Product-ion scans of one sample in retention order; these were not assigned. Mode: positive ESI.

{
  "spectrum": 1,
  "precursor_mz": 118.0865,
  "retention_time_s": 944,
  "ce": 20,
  "peak_list": [[118.086, 100]]
}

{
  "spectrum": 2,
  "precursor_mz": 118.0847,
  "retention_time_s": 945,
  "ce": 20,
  "peak_list": [[118.086, 100]]
}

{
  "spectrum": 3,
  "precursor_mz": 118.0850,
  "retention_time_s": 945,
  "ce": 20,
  "peak_list": [[118.087, 100]]
}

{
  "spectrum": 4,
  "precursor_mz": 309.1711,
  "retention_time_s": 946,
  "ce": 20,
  "peak_list": [[128.071, 100], [84.081, 98], [130.088, 62], [273.143, 61], [225.123, 54], [291.152, 36], [147.114, 32]]
}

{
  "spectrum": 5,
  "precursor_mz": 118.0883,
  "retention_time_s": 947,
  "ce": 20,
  "peak_list": [[118.086, 100]]
}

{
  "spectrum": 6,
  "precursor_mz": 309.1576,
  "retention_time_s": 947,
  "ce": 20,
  "peak_list": [[84.081, 100], [128.071, 86], [291.154, 54], [273.143, 53], [225.123, 50], [130.087, 39]]
}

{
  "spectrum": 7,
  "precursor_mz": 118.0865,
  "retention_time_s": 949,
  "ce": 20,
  "peak_list": [[118.087, 100]]
}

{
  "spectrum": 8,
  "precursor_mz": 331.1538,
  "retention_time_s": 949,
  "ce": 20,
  "peak_list": [[331.147, 100]]
}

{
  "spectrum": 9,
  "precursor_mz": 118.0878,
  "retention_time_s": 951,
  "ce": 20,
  "peak_list": [[118.087, 100]]
}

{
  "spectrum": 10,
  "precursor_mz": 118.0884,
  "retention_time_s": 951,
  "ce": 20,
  "peak_list": [[118.087, 100]]
}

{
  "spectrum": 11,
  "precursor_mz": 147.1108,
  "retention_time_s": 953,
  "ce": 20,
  "peak_list": [[84.081, 100]]
}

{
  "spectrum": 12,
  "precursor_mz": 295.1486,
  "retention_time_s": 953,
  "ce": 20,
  "peak_list": [[295.149, 100]]
}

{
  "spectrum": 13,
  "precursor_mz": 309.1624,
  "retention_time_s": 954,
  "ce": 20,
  "peak_list": [[309.165, 100], [84.081, 90], [273.145, 73], [225.125, 60], [130.087, 47], [128.071, 42], [291.154, 35]]
}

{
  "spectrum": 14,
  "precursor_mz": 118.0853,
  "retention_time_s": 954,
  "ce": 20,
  "peak_list": [[118.086, 100]]
}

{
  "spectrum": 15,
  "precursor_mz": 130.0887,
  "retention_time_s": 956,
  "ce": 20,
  "peak_list": [[84.081, 100]]
}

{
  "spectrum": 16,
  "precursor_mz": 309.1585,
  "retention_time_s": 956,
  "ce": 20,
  "peak_list": [[84.081, 100], [273.145, 91], [128.071, 72], [225.123, 70], [291.155, 43]]
}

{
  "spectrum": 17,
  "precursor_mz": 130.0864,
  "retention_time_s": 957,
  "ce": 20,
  "peak_list": [[84.081, 100]]
}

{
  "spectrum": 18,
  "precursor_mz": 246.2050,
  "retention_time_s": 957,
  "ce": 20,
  "peak_list": [[246.207, 100]]
}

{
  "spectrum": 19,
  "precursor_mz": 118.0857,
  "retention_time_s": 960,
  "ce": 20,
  "peak_list": [[118.087, 100]]
}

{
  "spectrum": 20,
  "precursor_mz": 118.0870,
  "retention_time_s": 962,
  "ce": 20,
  "peak_list": [[118.087, 100]]
}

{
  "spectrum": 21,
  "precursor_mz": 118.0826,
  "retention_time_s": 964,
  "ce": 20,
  "peak_list": [[118.088, 100]]
}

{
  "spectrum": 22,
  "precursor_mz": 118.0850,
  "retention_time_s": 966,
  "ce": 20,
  "peak_list": [[118.087, 100]]
}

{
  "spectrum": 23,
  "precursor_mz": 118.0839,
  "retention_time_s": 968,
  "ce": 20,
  "peak_list": [[118.087, 100]]
}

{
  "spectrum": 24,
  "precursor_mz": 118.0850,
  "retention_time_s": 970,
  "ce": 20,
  "peak_list": [[118.087, 100]]
}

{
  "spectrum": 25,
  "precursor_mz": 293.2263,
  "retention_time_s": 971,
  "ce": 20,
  "peak_list": [[147.113, 100], [130.087, 41], [84.081, 25], [148.116, 7], [129.102, 3], [131.090, 3]]
}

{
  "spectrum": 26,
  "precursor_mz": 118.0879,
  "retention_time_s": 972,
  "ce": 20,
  "peak_list": [[118.086, 100]]
}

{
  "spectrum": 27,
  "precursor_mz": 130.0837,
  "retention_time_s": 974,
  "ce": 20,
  "peak_list": [[84.081, 100], [130.087, 18], [85.084, 7]]
}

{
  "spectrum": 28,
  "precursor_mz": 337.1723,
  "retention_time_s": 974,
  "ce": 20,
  "peak_list": [[337.171, 100]]
}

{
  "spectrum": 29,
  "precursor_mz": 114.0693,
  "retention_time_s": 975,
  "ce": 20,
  "peak_list": [[70.065, 100]]
}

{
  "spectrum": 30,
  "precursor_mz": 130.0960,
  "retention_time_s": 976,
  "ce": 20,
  "peak_list": [[84.081, 100], [85.084, 5], [70.065, 4], [67.054, 3]]
}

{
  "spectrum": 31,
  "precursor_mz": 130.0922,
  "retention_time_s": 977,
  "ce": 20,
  "peak_list": [[84.081, 100], [85.084, 6], [70.065, 6]]
}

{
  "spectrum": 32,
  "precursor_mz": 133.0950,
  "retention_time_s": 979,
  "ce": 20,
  "peak_list": [[70.065, 100], [116.071, 18]]
}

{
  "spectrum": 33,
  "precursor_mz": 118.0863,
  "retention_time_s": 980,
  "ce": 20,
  "peak_list": [[118.087, 100]]
}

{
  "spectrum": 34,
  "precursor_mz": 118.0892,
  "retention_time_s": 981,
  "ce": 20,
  "peak_list": [[118.087, 100]]
}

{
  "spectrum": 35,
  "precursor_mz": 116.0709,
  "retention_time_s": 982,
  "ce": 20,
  "peak_list": [[70.065, 100]]
}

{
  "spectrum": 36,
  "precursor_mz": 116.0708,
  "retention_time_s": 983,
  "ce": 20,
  "peak_list": [[70.065, 100]]
}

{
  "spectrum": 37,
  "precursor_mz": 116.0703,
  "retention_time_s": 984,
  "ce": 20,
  "peak_list": [[70.065, 100]]
}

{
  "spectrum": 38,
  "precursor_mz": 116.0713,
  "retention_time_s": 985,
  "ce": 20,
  "peak_list": [[70.065, 100]]
}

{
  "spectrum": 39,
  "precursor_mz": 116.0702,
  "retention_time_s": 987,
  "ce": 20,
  "peak_list": [[70.065, 100], [116.073, 13]]
}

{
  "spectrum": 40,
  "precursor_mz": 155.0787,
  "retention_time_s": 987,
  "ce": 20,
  "peak_list": [[110.072, 100]]
}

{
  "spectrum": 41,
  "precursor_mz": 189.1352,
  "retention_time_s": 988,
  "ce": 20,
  "peak_list": [[84.080, 100]]
}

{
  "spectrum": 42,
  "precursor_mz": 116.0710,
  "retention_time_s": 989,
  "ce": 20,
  "peak_list": [[70.065, 100], [116.070, 9]]
}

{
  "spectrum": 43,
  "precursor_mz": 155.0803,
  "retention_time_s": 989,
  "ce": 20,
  "peak_list": [[110.071, 100]]
}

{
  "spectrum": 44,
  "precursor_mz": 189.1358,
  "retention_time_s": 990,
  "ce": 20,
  "peak_list": [[84.081, 100], [189.136, 55]]
}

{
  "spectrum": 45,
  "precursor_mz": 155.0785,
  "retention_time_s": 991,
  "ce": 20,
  "peak_list": [[110.072, 100]]
}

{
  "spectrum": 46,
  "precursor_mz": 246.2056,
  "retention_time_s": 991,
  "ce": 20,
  "peak_list": [[246.206, 100], [133.098, 48], [114.066, 40], [70.065, 31]]
}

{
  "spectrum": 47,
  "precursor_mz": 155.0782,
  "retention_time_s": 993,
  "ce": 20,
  "peak_list": [[110.071, 100]]
}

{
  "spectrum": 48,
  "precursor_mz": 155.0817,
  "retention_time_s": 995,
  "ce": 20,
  "peak_list": [[110.072, 100]]
}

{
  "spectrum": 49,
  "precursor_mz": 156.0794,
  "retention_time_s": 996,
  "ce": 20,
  "peak_list": [[110.072, 100]]
}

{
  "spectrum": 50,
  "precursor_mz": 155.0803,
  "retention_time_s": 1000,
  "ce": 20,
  "peak_list": [[98.976, 100]]
}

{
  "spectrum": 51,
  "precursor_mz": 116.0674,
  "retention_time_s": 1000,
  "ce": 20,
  "peak_list": [[70.065, 100], [71.069, 4]]
}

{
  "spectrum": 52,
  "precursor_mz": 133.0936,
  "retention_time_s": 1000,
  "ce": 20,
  "peak_list": [[70.065, 100], [116.071, 16], [71.069, 5]]
}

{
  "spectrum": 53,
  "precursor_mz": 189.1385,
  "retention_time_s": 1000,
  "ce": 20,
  "peak_list": [[84.081, 100], [189.135, 90], [144.114, 55]]
}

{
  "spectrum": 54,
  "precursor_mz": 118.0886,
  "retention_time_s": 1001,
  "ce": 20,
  "peak_list": [[70.065, 100], [118.086, 52], [71.069, 12]]
}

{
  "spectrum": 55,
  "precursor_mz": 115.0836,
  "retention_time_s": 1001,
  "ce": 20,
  "peak_list": [[70.065, 100], [71.069, 6]]
}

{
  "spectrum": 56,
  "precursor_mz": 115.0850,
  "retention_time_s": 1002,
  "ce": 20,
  "peak_list": [[70.065, 100], [71.069, 6]]
}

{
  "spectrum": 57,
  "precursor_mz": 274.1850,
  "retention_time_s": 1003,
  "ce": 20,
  "peak_list": [[274.187, 100], [98.976, 88]]
}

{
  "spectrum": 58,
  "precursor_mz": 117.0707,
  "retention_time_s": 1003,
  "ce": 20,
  "peak_list": [[70.065, 100], [71.069, 5]]
}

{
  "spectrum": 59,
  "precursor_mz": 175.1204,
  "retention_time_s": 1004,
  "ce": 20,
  "peak_list": [[70.065, 100]]
}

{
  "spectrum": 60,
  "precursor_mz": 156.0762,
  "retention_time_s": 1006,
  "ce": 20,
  "peak_list": [[110.071, 100]]
}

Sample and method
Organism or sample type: Homo sapiens
Mass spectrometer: Bruker Impact II QqTOF
Method: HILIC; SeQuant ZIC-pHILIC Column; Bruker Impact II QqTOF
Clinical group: compensated NAFLD-related cirrhosis
Material: serum
This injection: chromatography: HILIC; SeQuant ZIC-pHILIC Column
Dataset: Cirrhosis-related metabolomics study
